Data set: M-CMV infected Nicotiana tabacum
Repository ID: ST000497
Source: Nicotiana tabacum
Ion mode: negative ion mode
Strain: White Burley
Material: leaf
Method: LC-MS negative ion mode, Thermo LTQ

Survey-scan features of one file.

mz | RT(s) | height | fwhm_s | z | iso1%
465.3 | 89 | 4.6e2 | 2 | 1 | 46
142.1 | 90 | 2.7e3 | 3 | - | -
302.2 | 90 | 7.2e2 | 2 | - | -
307.1 | 90 | 7.1e2 | 3 | - | -
500.2 | 90 | 4.6e2 | 4 | - | -
323.2 | 90 | 4.6e2 | 9 | - | -
257.1 | 91 | 1.2e3 | 4 | - | -
245.1 | 91 | 1.2e3 | 2 | - | -
296.1 | 91 | 4.4e2 | 2 | - | -
267.1 | 92 | 1.3e3 | 2 | - | -
222.1 | 92 | 7.8e2 | 5 | - | -
501.2 | 92 | 2.9e3 | 2 | 1 | 26
357.1 | 92 | 5.2e2 | 3 | - | -
382.2 | 93 | 7.2e2 | 5 | - | -
359.2 | 93 | 6.0e2 | 4 | - | -
368.8 | 94 | 3.1e3 | 2 | - | -
302.3 | 94 | 1.1e3 | 2 | - | -
727.3 | 94 | 9.1e2 | 3 | 1 | 36
377.1 | 94 | 7.6e2 | 3 | 1 | 37
222.7 | 94 | 3.7e3 | 14 | - | -
419.1 | 94 | 7.9e2 | 4 | - | -
430.9 | 94 | 7.5e2 | 3 | - | -
467.0 | 94 | 6.1e2 | 2 | - | -
469.1 | 94 | 5.9e2 | 2 | - | -
326.2 | 94 | 5.1e2 | 5 | - | -
207.0 | 95 | 3.3e3 | 3 | 1 | 18
251.0 | 95 | 1.6e3 | 3 | 1 | 17
196.2 | 95 | 6.7e2 | 2 | - | -
295.1 | 95 | 4.1e2 | 3 | - | -
362.0 | 95 | 3.3e3 | 2 | 1 | 15
281.3 | 95 | 1.0e3 | 10 | - | -
971.4 | 95 | 8.9e2 | 3 | 1 | 96
550.6 | 95 | 8.8e2 | 4 | 1 | 38
335.0 | 95 | 8.6e2 | 3 | - | -
398.6 | 95 | 5.8e2 | 6 | - | -
634.0 | 95 | 5.1e2 | 4 | - | -
485.9 | 95 | 4.2e2 | 5 | - | -
433.2 | 96 | 2.2e3 | 3 | - | -
176.1 | 96 | 1.9e3 | 4 | - | -
383.0 | 96 | 1.9e3 | 3 | - | -
414.8 | 96 | 1.5e3 | 2 | - | -
487.9 | 96 | 1.4e3 | 2 | - | -
339.1 | 96 | 1.2e3 | 3 | - | -
434.9 | 96 | 1.0e3 | 2 | - | -
321.2 | 96 | 8.7e2 | 3 | - | -
327.2 | 96 | 8.4e2 | 3 | - | -
416.0 | 96 | 8.3e2 | 3 | - | -
437.0 | 96 | 7.0e2 | 4 | - | -
653.0 | 96 | 7.0e2 | 3 | - | -
351.2 | 96 | 6.0e2 | 5 | - | -
234.1 | 96 | 4.9e2 | 5 | - | -
456.4 | 96 | 4.7e2 | 5 | - | -
399.0 | 96 | 4.1e2 | 9 | - | -
511.8 | 96 | 4.1e2 | 5 | - | -
322.1 | 96 | 4.1e2 | 3 | - | -
180.0 | 96 | 2.1e3 | 3 | - | -
175.1 | 96 | 1.3e3 | 3 | - | -
217.1 | 96 | 1.1e3 | 3 | - | -
270.1 | 96 | 6.8e2 | 2 | - | -
373.1 | 97 | 1.1e3 | 4 | - | -
421.1 | 97 | 7.6e2 | 3 | 1 | 38
417.0 | 97 | 6.7e2 | 4 | - | -
260.2 | 97 | 5.7e2 | 3 | - | -
325.3 | 98 | 7.0e2 | 5 | - | -
289.0 | 98 | 4.5e2 | 4 | - | -
263.1 | 98 | 1.2e3 | 3 | - | -
379.1 | 98 | 5.0e2 | 8 | - | -
424.2 | 99 | 1.0e3 | 2 | - | -
110.2 | 99 | 7.2e2 | 10 | - | -
446.2 | 99 | 3.3e3 | 2 | - | -
291.1 | 99 | 5.6e2 | 3 | - | -
357.1 | 100 | 2.3e3 | 2 | 1 | 19
126.1 | 100 | 1.1e3 | 12 | - | -
317.7 | 100 | 4.9e2 | 11 | - | -
309.1 | 100 | 2.9e3 | 2 | 1 | 25
154.1 | 100 | 9.3e2 | 8 | - | -
266.1 | 100 | 8.9e2 | 3 | - | -
473.2 | 101 | 8.0e2 | 3 | - | -
224.0 | 101 | 4.3e2 | 15 | - | -
90.2 | 101 | 2.9e3 | 64 | - | -
430.2 | 101 | 2.3e3 | 2 | 1 | 25
481.2 | 101 | 4.3e2 | 6 | - | -
301.1 | 102 | 1.8e3 | 2 | 1 | 31
369.1 | 102 | 1.4e3 | 2 | 1 | 27
300.4 | 102 | 7.0e2 | 4 | - | -
372.3 | 102 | 4.7e2 | 5 | - | -
529.2 | 102 | 1.4e3 | 2 | 1 | 28
367.1 | 102 | 1.0e3 | 3 | - | -
272.1 | 102 | 9.0e2 | 2 | - | -
220.2 | 102 | 7.1e2 | 4 | - | -
384.2 | 102 | 5.7e2 | 3 | - | -
403.0 | 102 | 4.4e2 | 7 | - | -
328.1 | 103 | 2.1e3 | 3 | - | -
355.0 | 103 | 8.8e2 | 2 | - | -
273.1 | 103 | 4.5e2 | 8 | - | -
368.1 | 103 | 4.3e2 | 3 | - | -
351.1 | 104 | 7.8e2 | 4 | - | -
246.0 | 104 | 6.3e2 | 3 | - | -
464.2 | 104 | 6.0e2 | 3 | - | -
187.1 | 104 | 3.5e3 | 3 | - | -
231.0 | 104 | 1.7e3 | 3 | - | -
352.1 | 104 | 1.4e3 | 2 | - | -
222.2 | 104 | 8.2e2 | 2 | - | -
429.2 | 104 | 5.2e2 | 3 | - | -
372.1 | 105 | 2.9e3 | 2 | - | -
515.2 | 105 | 6.8e2 | 3 | 1 | 41
178.1 | 105 | 1.5e3 | 3 | - | -
386.3 | 105 | 5.1e2 | 3 | - | -
402.1 | 105 | 4.2e2 | 9 | - | -
236.7 | 106 | 1.6e3 | 21 | - | -
483.1 | 106 | 4.3e2 | 2 | - | -
132.3 | 106 | 3.5e3 | 5 | - | -
339.1 | 106 | 1.3e3 | 3 | 1 | 33
447.2 | 106 | 1.1e3 | 2 | 1 | 29
296.3 | 106 | 7.1e2 | 2 | - | -
342.5 | 106 | 4.9e2 | 4 | - | -
263.0 | 107 | 8.7e2 | 4 | - | -
380.4 | 108 | 4.1e2 | 8 | - | -
251.1 | 108 | 3.1e3 | 4 | 1 | 20
504.2 | 108 | 2.0e3 | 3 | - | -
385.1 | 108 | 1.4e3 | 3 | - | -
317.1 | 108 | 1.3e3 | 4 | - | -
287.1 | 108 | 1.1e3 | 3 | - | -
258.2 | 108 | 9.1e2 | 4 | - | -
389.0 | 108 | 6.7e2 | 4 | - | -
328.6 | 108 | 5.6e2 | 5 | - | -
262.3 | 108 | 4.4e2 | 4 | - | -
96.1 | 109 | 1.2e3 | 8 | - | -
236.2 | 109 | 9.4e2 | 4 | - | -
313.1 | 110 | 4.2e2 | 5 | - | -
251.3 | 111 | 5.8e2 | 5 | - | -
301.1 | 111 | 2.4e3 | 2 | 1 | 25
381.1 | 111 | 5.9e2 | 4 | - | -
401.0 | 111 | 5.0e2 | 15 | - | -
275.0 | 111 | 4.8e2 | 3 | - | -
354.9 | 112 | 3.5e3 | 2 | 1 | 18
311.0 | 112 | 9.9e2 | 3 | - | -
329.1 | 112 | 8.7e2 | 6 | - | -
299.2 | 112 | 6.6e2 | 4 | - | -
295.1 | 112 | 6.4e2 | 3 | - | -
509.0 | 112 | 2.3e3 | 2 | 1 | 38
432.9 | 112 | 1.1e3 | 4 | - | -
505.4 | 112 | 5.9e2 | 3 | - | -
337.1 | 113 | 2.3e3 | 2 | - | -
433.2 | 113 | 1.4e3 | 3 | 1 | 29
285.1 | 113 | 9.9e2 | 8 | - | -
296.1 | 114 | 5.3e2 | 3 | - | -
242.1 | 115 | 9.2e2 | 4 | - | -
452.1 | 115 | 8.8e2 | 3 | 1 | 33
373.3 | 115 | 8.2e2 | 3 | - | -
365.2 | 115 | 6.6e2 | 2 | - | -
272.0 | 115 | 6.1e2 | 2 | - | -
319.5 | 115 | 4.7e2 | 19 | - | -
579.3 | 115 | 4.3e2 | 3 | - | -
230.1 | 115 | 2.5e3 | 2 | - | -
254.4 | 115 | 2.3e3 | 10 | - | -
345.1 | 115 | 2.1e3 | 5 | 1 | 28
231.1 | 115 | 2.0e3 | 2 | - | -
342.3 | 115 | 1.9e3 | 2 | - | -
307.1 | 115 | 1.9e3 | 2 | - | -
218.0 | 115 | 1.9e3 | 2 | - | -
359.3 | 115 | 1.7e3 | 2 | - | -
385.2 | 115 | 1.7e3 | 2 | - | -
244.1 | 115 | 1.6e3 | 3 | - | -
240.1 | 115 | 1.5e3 | 2 | - | -
343.2 | 115 | 1.5e3 | 4 | - | -
384.1 | 115 | 1.5e3 | 2 | - | -
344.2 | 115 | 1.3e3 | 2 | - | -
711.6 | 115 | 1.2e3 | 3 | - | -
217.0 | 115 | 1.1e3 | 2 | - | -
228.1 | 115 | 1.1e3 | 3 | - | -
714.4 | 115 | 1.1e3 | 1 | 1 | 52
357.3 | 115 | 1.1e3 | 2 | - | -
358.3 | 115 | 1.0e3 | 2 | - | -
539.5 | 115 | 1.0e3 | 2 | - | -
538.5 | 115 | 9.9e2 | 1 | - | -
383.2 | 115 | 9.8e2 | 2 | - | -
540.6 | 115 | 9.5e2 | 2 | - | -
289.0 | 115 | 9.3e2 | 2 | - | -
341.2 | 115 | 8.6e2 | 2 | - | -
386.2 | 115 | 8.5e2 | 2 | - | -
245.0 | 115 | 8.4e2 | 4 | - | -
215.1 | 115 | 7.7e2 | 5 | - | -
382.2 | 115 | 7.1e2 | 2 | - | -
451.1 | 115 | 7.1e2 | 3 | - | -
259.1 | 115 | 6.8e2 | 4 | - | -
578.4 | 115 | 6.2e2 | 1 | - | -
403.2 | 115 | 5.9e2 | 7 | - | -
366.3 | 115 | 5.5e2 | 2 | - | -
752.5 | 115 | 5.3e2 | 2 | - | -
304.2 | 115 | 5.2e2 | 5 | - | -
274.1 | 115 | 5.0e2 | 2 | - | -
367.2 | 115 | 4.8e2 | 4 | - | -
553.3 | 115 | 4.8e2 | 2 | - | -
554.4 | 115 | 4.7e2 | 5 | - | -
751.5 | 115 | 4.6e2 | 2 | - | -
536.5 | 115 | 4.4e2 | 1 | - | -
334.0 | 115 | 4.4e2 | 4 | - | -
229.1 | 115 | 1.7e3 | 2 | - | -
233.1 | 115 | 1.5e3 | 2 | - | -
243.1 | 115 | 1.4e3 | 4 | - | -
398.4 | 115 | 1.1e3 | 3 | - | -
265.2 | 115 | 8.3e2 | 2 | - | -
356.3 | 115 | 7.1e2 | 2 | - | -
216.2 | 115 | 6.5e2 | 4 | - | -
303.1 | 115 | 5.0e2 | 9 | - | -
438.1 | 115 | 4.5e2 | 10 | - | -
332.2 | 115 | 4.3e2 | 2 | - | -
416.1 | 115 | 4.2e2 | 3 | - | -
176.2 | 116 | 2.5e3 | 2 | - | -
333.1 | 116 | 5.8e2 | 5 | - | -
375.1 | 116 | 4.6e2 | 6 | - | -
270.2 | 116 | 9.7e2 | 2 | - | -
235.1 | 116 | 8.6e2 | 4 | - | -
222.2 | 117 | 3.0e3 | 3 | - | -
236.0 | 117 | 1.7e3 | 2 | - | -
248.1 | 117 | 1.4e3 | 2 | - | -
369.2 | 117 | 1.3e3 | 2 | - | -
387.2 | 117 | 9.1e2 | 2 | - | -
326.0 | 117 | 7.7e2 | 3 | - | -
224.0 | 117 | 7.3e2 | 2 | - | -
351.2 | 117 | 7.2e2 | 4 | - | -
635.4 | 117 | 5.7e2 | 2 | 1 | 44
551.2 | 117 | 4.6e2 | 4 | - | -
424.1 | 117 | 4.3e2 | 2 | - | -
445.2 | 118 | 5.4e2 | 3 | - | -
419.1 | 118 | 5.3e2 | 3 | - | -
515.2 | 118 | 3.1e3 | 2 | 1 | 32
544.1 | 118 | 4.3e2 | 5 | - | -
327.2 | 119 | 1.3e3 | 3 | 1 | 23
399.2 | 119 | 1.7e3 | 3 | - | -
266.0 | 119 | 9.6e2 | 2 | - | -
535.1 | 119 | 5.8e2 | 2 | - | -
402.1 | 119 | 4.7e2 | 6 | - | -
504.3 | 120 | 6.8e2 | 2 | - | -
431.1 | 120 | 5.3e2 | 4 | - | -
377.2 | 120 | 1.2e3 | 2 | 1 | 26
401.0 | 120 | 6.3e2 | 5 | - | -
226.1 | 120 | 5.1e2 | 9 | - | -
309.1 | 120 | 5.1e2 | 4 | - | -
324.2 | 121 | 8.4e2 | 3 | - | -
499.1 | 121 | 6.0e2 | 3 | - | -
381.9 | 121 | 5.1e2 | 7 | - | -
317.0 | 121 | 4.6e2 | 5 | - | -
236.7 | 121 | 1.4e3 | 8 | - | -
592.3 | 121 | 1.3e3 | 2 | - | -
436.3 | 121 | 6.7e2 | 3 | - | -
275.0 | 121 | 5.9e2 | 4 | - | -
481.1 | 121 | 5.5e2 | 8 | - | -
427.1 | 121 | 4.5e2 | 6 | - | -
536.0 | 121 | 4.2e2 | 7 | - | -
345.1 | 122 | 6.1e2 | 5 | - | -
388.2 | 122 | 4.2e2 | 18 | - | -
297.2 | 122 | 1.0e3 | 10 | - | -
352.2 | 122 | 8.0e2 | 5 | - | -
400.3 | 122 | 5.9e2 | 5 | - | -
392.3 | 122 | 4.9e2 | 3 | - | -
325.1 | 122 | 4.8e2 | 12 | - | -
691.1 | 122 | 4.5e2 | 3 | - | -
298.3 | 122 | 4.3e2 | 8 | - | -
251.9 | 123 | 1.2e3 | 2 | - | -
580.2 | 123 | 6.4e2 | 3 | 1 | 53
488.8 | 123 | 4.5e2 | 3 | - | -
663.0 | 123 | 4.2e2 | 4 | - | -
504.1 | 123 | 9.0e2 | 3 | 1 | 32
407.3 | 123 | 5.8e2 | 3 | - | -
314.4 | 123 | 4.9e2 | 5 | - | -
449.3 | 124 | 1.7e3 | 2 | - | -
156.1 | 124 | 7.4e2 | 6 | - | -
224.1 | 124 | 7.0e2 | 3 | - | -
451.2 | 124 | 5.7e2 | 3 | - | -
470.4 | 124 | 4.1e2 | 5 | - | -
284.3 | 125 | 1.3e3 | 35 | - | -
458.9 | 125 | 4.5e2 | 3 | - | -
132.2 | 125 | 2.4e3 | 22 | - | -
294.1 | 125 | 1.4e3 | 3 | - | -
391.1 | 125 | 5.6e2 | 12 | - | -
389.4 | 125 | 4.4e2 | 6 | - | -
624.1 | 125 | 4.3e2 | 2 | - | -
339.2 | 126 | 7.4e2 | 3 | - | -
410.9 | 126 | 6.7e2 | 5 | - | -
366.1 | 126 | 4.6e2 | 3 | - | -
447.2 | 126 | 4.1e2 | 10 | - | -
295.5 | 127 | 3.0e3 | 2 | - | -
182.0 | 127 | 2.0e3 | 4 | - | -
337.1 | 127 | 1.5e3 | 3 | - | -
289.1 | 127 | 1.0e3 | 2 | - | -
338.2 | 127 | 6.7e2 | 5 | - | -
267.1 | 127 | 6.7e2 | 13 | - | -
315.9 | 127 | 6.3e2 | 4 | - | -
688.4 | 127 | 5.1e2 | 3 | - | -
356.3 | 127 | 4.1e2 | 7 | - | -
296.3 | 127 | 1.2e3 | 3 | - | -
499.3 | 128 | 5.0e2 | 8 | - | -
359.9 | 128 | 4.4e2 | 2 | - | -
402.2 | 128 | 4.2e2 | 4 | - | -
327.2 | 128 | 4.2e2 | 20 | - | -
299.2 | 128 | 4.1e2 | 13 | - | -
96.2 | 128 | 1.1e3 | 14 | - | -
428.8 | 128 | 8.0e2 | 2 | - | -
317.3 | 128 | 5.2e2 | 9 | - | -
582.0 | 128 | 4.4e2 | 11 | - | -
509.2 | 129 | 1.2e3 | 2 | 1 | 41
452.0 | 129 | 8.0e2 | 2 | - | -
553.7 | 129 | 4.9e2 | 3 | - | -
408.3 | 129 | 4.1e2 | 8 | - | -
529.2 | 129 | 3.5e3 | 1 | 1 | 23
188.1 | 129 | 2.0e3 | 2 | - | -
349.2 | 129 | 9.7e2 | 2 | 1 | 32
272.2 | 129 | 7.1e2 | 4 | - | -
670.4 | 129 | 6.2e2 | 3 | - | -
331.2 | 129 | 6.2e2 | 2 | - | -
479.2 | 129 | 4.7e2 | 2 | - | -
493.2 | 129 | 4.5e2 | 4 | - | -
191.1 | 130 | 2.2e3 | 5 | - | -
258.2 | 130 | 2.2e3 | 2 | - | -
302.1 | 130 | 1.6e3 | 2 | - | -
222.1 | 130 | 1.4e3 | 4 | - | -
856.5 | 130 | 9.2e2 | 2 | - | -
895.5 | 130 | 8.1e2 | 2 | - | -
263.2 | 130 | 7.0e2 | 3 | - | -
202.1 | 130 | 6.8e2 | 6 | - | -
395.3 | 130 | 6.5e2 | 2 | - | -
517.1 | 130 | 5.7e2 | 3 | - | -
382.3 | 130 | 4.9e2 | 4 | - | -
873.0 | 130 | 4.7e2 | 3 | - | -
347.1 | 130 | 4.6e2 | 6 | - | -
322.0 | 130 | 4.2e2 | 6 | - | -
455.3 | 130 | 3.2e3 | 2 | 1 | 42
859.4 | 130 | 2.9e3 | 2 | 1 | 48
414.3 | 130 | 2.8e3 | 2 | - | -
438.2 | 130 | 2.2e3 | 3 | - | -
879.6 | 130 | 1.5e3 | 3 | - | -
244.2 | 130 | 1.5e3 | 2 | - | -
623.2 | 130 | 1.4e3 | 2 | - | -
246.2 | 130 | 1.1e3 | 4 | - | -
224.2 | 130 | 1.1e3 | 3 | - | -
262.1 | 130 | 8.9e2 | 3 | - | -
303.1 | 130 | 8.8e2 | 2 | - | -
240.2 | 130 | 8.5e2 | 2 | - | -
446.4 | 130 | 7.7e2 | 2 | - | -
855.2 | 130 | 7.4e2 | 2 | - | -
514.4 | 130 | 6.6e2 | 3 | - | -
375.4 | 130 | 6.4e2 | 2 | - | -
309.2 | 130 | 6.4e2 | 4 | - | -
671.4 | 130 | 5.9e2 | 2 | - | -
319.8 | 130 | 4.9e2 | 5 | - | -
253.2 | 131 | 3.6e3 | 3 | - | -
663.6 | 131 | 2.1e3 | 2 | - | -
230.2 | 131 | 2.0e3 | 3 | - | -
248.2 | 131 | 1.8e3 | 3 | - | -
265.9 | 131 | 1.4e3 | 3 | - | -
454.3 | 131 | 1.3e3 | 3 | - | -
646.7 | 131 | 1.1e3 | 2 | - | -
621.3 | 131 | 1.0e3 | 3 | - | -
271.2 | 131 | 9.1e2 | 4 | - | -
308.1 | 131 | 7.9e2 | 3 | - | -
445.4 | 131 | 6.4e2 | 3 | - | -
291.2 | 131 | 6.2e2 | 4 | - | -
314.3 | 131 | 5.7e2 | 5 | - | -
321.3 | 131 | 5.5e2 | 3 | - | -
268.1 | 131 | 5.4e2 | 4 | - | -
894.5 | 131 | 4.4e2 | 2 | - | -
983.8 | 131 | 4.2e2 | 3 | - | -
411.2 | 131 | 3.3e3 | 1 | - | -
251.1 | 131 | 1.5e3 | 2 | - | -
396.3 | 131 | 1.5e3 | 2 | - | -
645.6 | 131 | 1.2e3 | 2 | - | -
659.3 | 131 | 9.4e2 | 1 | - | -
642.6 | 131 | 9.2e2 | 2 | - | -
278.1 | 131 | 7.3e2 | 3 | - | -
361.2 | 131 | 6.1e2 | 4 | - | -
854.3 | 131 | 6.0e2 | 1 | - | -
867.6 | 131 | 4.6e2 | 3 | - | -
429.2 | 131 | 2.6e3 | 1 | 1 | 29
434.3 | 131 | 2.6e3 | 2 | 1 | 32
241.1 | 131 | 2.4e3 | 2 | - | -
249.1 | 131 | 2.0e3 | 2 | - | -
638.4 | 131 | 1.4e3 | 2 | - | -
287.1 | 131 | 1.2e3 | 2 | - | -
386.3 | 131 | 1.1e3 | 2 | - | -
288.3 | 131 | 8.2e2 | 5 | - | -
220.1 | 131 | 7.4e2 | 3 | - | -
373.2 | 131 | 7.3e2 | 3 | - | -
311.1 | 131 | 7.2e2 | 5 | - | -
178.2 | 131 | 6.9e2 | 3 | - | -
335.1 | 131 | 6.5e2 | 4 | - | -
433.4 | 131 | 5.7e2 | 2 | - | -
641.4 | 131 | 5.0e2 | 2 | - | -
289.0 | 132 | 2.8e3 | 2 | - | -
245.1 | 132 | 2.0e3 | 2 | - | -
612.1 | 132 | 7.5e2 | 2 | - | -
654.2 | 132 | 6.8e2 | 3 | - | -
485.3 | 132 | 5.0e2 | 3 | - | -
201.2 | 132 | 1.3e3 | 5 | - | -
423.1 | 132 | 1.1e3 | 3 | - | -
247.1 | 134 | 1.9e3 | 2 | - | -
330.3 | 134 | 4.7e2 | 4 | - | -
389.1 | 135 | 7.1e2 | 6 | - | -
384.7 | 135 | 6.2e2 | 2 | - | -
